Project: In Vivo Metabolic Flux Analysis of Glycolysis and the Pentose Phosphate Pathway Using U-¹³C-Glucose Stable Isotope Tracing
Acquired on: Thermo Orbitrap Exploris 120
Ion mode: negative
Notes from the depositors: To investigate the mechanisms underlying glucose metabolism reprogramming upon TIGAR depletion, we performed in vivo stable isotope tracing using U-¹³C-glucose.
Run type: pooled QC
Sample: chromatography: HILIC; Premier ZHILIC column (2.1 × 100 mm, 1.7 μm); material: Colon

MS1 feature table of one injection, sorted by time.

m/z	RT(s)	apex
101.024	115	3.4e5
283.068	116	7.6e5
99.009	116	1.0e6
85.029	116	4.9e5
85.004	116	5.9e5
168.989	116	5.3e5
633.122	117	3.1e5
377.071	117	7.1e5
203.947	117	5.4e5
680.088	117	3.7e5
471.030	117	3.0e5
472.028	117	2.9e5
393.045	117	2.8e5
412.007	117	2.8e5
112.988	117	6.0e5
861.153	117	5.3e5
319.958	117	5.2e5
558.140	117	4.5e5
679.090	117	3.6e5
279.036	117	3.3e5
661.117	117	2.9e5
291.964	117	2.6e5
592.072	118	1.9e6
803.235	118	9.1e5
444.033	118	6.3e5
231.942	118	5.4e5
111.009	118	4.5e5
841.186	118	3.5e5
573.110	118	1.6e6
366.999	118	1.6e6
135.031	118	1.4e6
859.154	118	5.6e5
114.934	118	5.0e5
303.050	118	3.1e5
173.009	118	1.7e6
158.939	118	1.6e6
99.009	118	1.3e6
268.071	118	1.3e6
142.999	118	1.2e6
860.153	118	1.1e6
202.079	118	1.1e6
129.019	118	7.3e5
330.069	118	5.6e5
443.035	118	5.5e5
203.087	118	4.9e5
112.986	118	4.3e5
261.025	118	3.3e5
237.091	118	2.9e5
88.012	118	2.8e5
557.136	118	1.7e6
117.929	118	9.4e5
591.074	118	7.2e5
191.020	118	4.8e5
825.217	118	3.8e5
99.009	119	8.7e5
425.063	119	4.1e5
85.004	119	3.6e5
349.076	119	4.7e5
384.012	120	6.4e5
85.004	120	3.2e5
165.077	121	1.5e6
173.009	121	8.0e5
89.024	121	6.6e5
168.989	121	4.9e5
159.939	122	2.8e5
393.963	123	3.3e5
229.930	124	3.3e5
114.934	124	3.0e5
89.024	124	6.3e5
141.017	125	7.8e5
249.007	126	8.2e5
191.984	126	6.0e5
271.940	126	3.1e5
168.989	126	4.6e5
117.056	127	1.2e6
191.984	127	5.7e5
159.939	127	3.6e5
142.999	128	4.2e5
150.042	128	5.6e5
85.004	128	5.5e5
265.148	129	9.2e5
322.061	129	6.1e5
422.045	129	5.5e5
351.133	129	3.5e5
299.021	129	3.0e5
281.010	129	2.9e5
147.045	129	1.7e6
173.009	129	6.9e5
280.013	129	5.9e5
292.943	129	5.7e5
99.009	129	5.5e5
168.989	129	4.5e5
142.999	129	4.2e5
445.092	129	3.9e5
114.934	129	3.4e5
551.147	129	2.9e5
341.031	129	1.5e6
446.089	129	1.1e6
246.075	129	5.5e5
340.034	129	5.3e5
154.947	130	2.7e5
194.906	130	1.3e6
168.989	131	4.3e5
238.913	131	2.8e5
134.895	131	2.8e5
194.906	131	1.3e6
160.936	131	9.9e5
159.939	131	3.8e5
320.956	131	3.0e5
170.833	132	2.9e5
226.996	132	8.1e5
191.984	132	5.6e5
99.009	132	5.4e5
221.030	132	3.5e5
173.009	132	8.4e5
141.017	132	7.8e5
208.065	132	7.4e5
168.989	132	4.7e5
142.999	133	8.5e5
142.051	133	2.9e5
73.029	133	7.2e5
117.056	133	7.0e5
191.984	133	5.4e5
104.043	133	3.2e5
85.029	133	3.1e5
163.061	133	4.1e5
115.040	133	2.8e5
71.014	134	1.1e6
141.017	134	9.5e5
85.029	134	4.6e5
204.124	134	5.4e5
208.119	134	4.2e5
101.024	134	3.9e5
283.082	134	7.3e5
127.040	134	6.1e5
339.073	134	2.7e5
222.135	135	1.1e6
293.208	135	1.1e6
141.017	135	7.2e5
337.234	135	4.2e5
212.090	136	1.3e6
265.037	136	7.1e5
288.077	136	1.3e6
398.266	136	6.8e5
131.084	136	3.0e5
283.164	136	2.7e6
304.104	136	3.9e5
190.036	136	3.4e5
116.929	137	9.7e5
153.031	137	8.4e5
246.028	137	7.4e5
299.138	137	6.4e5
308.045	137	2.7e5
317.102	137	5.9e5
203.087	137	3.9e5
307.047	137	2.3e6
212.090	137	1.2e6
377.123	137	1.0e6
448.196	137	9.2e5
359.150	137	6.1e5
190.051	137	3.4e5
396.218	137	3.1e5
173.009	137	7.6e5
191.984	137	5.2e5
293.175	137	4.4e5
379.118	137	3.8e5
137.036	137	2.7e5
231.135	138	1.1e6
306.049	138	6.4e5
247.026	138	4.5e5
354.076	138	7.6e5
129.019	138	5.9e5
187.109	138	3.3e5
160.007	138	3.2e5
206.103	138	3.0e5
189.034	138	4.4e5
85.029	138	3.4e5
199.038	138	7.1e5
99.009	138	5.2e5
297.193	138	2.8e5
122.976	139	3.5e5
155.046	139	1.7e6
71.014	139	1.3e6
141.017	139	6.2e5
193.029	139	5.1e5
173.009	139	1.3e6
70.030	139	2.7e5
80.965	139	2.6e5
265.148	140	1.0e6
142.999	140	1.0e6
334.119	140	7.8e5
85.029	140	7.1e5
129.019	140	6.3e5
191.984	140	6.0e5
262.986	140	5.3e5
111.056	140	4.9e5
267.035	140	4.9e5
224.023	140	4.8e5
145.051	140	2.9e5
112.988	140	2.7e5
